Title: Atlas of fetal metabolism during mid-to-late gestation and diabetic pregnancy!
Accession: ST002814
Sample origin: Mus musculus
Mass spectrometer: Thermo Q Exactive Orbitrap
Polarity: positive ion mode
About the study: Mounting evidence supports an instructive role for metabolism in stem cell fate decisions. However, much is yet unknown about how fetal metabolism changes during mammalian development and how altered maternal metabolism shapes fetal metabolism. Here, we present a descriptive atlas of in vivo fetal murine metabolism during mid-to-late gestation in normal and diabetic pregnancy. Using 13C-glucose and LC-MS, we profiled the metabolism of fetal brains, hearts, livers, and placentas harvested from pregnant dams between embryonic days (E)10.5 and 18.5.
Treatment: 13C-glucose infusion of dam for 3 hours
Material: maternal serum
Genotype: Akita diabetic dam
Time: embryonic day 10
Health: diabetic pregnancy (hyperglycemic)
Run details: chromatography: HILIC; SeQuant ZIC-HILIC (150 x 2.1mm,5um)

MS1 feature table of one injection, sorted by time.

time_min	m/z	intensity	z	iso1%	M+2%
17.91	192.964	4.3e3	-	-	-
17.97	312.891	2.5e4	-	-	-
17.97	272.032	1.8e4	-	-	-
17.97	234.922	1.6e4	-	-	-
17.97	218.042	1.6e4	-	-	-
17.97	334.873	1.4e4	-	-	-
17.97	290.909	1.3e4	-	-	-
17.97	228.909	1.1e4	-	-	-
17.97	228.195	9.8e3	-	-	-
17.97	235.956	9.6e3	-	-	-
17.97	454.812	9.4e3	-	-	-
17.97	244.924	8.3e3	-	-	-
17.97	220.896	7.9e3	-	-	-
17.97	374.891	6.6e3	-	-	-
17.97	242.877	6.0e3	-	-	-
17.97	312.024	5.8e3	-	-	-
17.97	476.792	5.4e3	-	-	-
17.97	144.945	5.4e3	-	-	-
17.97	356.855	5.2e3	-	-	-
17.97	406.850	4.2e3	-	-	-
17.97	151.086	4.2e3	-	-	-
17.97	192.167	4.0e3	-	-	-
18.03	250.891	4.5e4	-	-	-
18.03	180.903	2.4e4	-	-	-
18.03	312.899	1.6e4	-	-	-
18.03	396.873	9.0e3	-	-	-
18.03	356.014	7.0e3	-	-	-
18.03	322.875	4.9e3	-	-	-
18.03	210.071	4.9e3	-	-	-
18.03	377.995	4.6e3	-	-	-
18.03	542.854	4.5e3	-	-	-
18.03	456.810	4.4e3	-	-	-
18.03	560.776	4.1e3	-	-	-
18.03	440.835	4.0e3	-	-	-
18.03	211.067	3.8e3	-	-	-
18.10	212.059	2.9e4	-	-	-
18.10	212.178	2.8e4	-	-	-
18.10	289.933	1.9e4	-	-	-
18.10	378.872	1.8e4	-	-	-
18.10	158.922	1.8e4	-	-	-
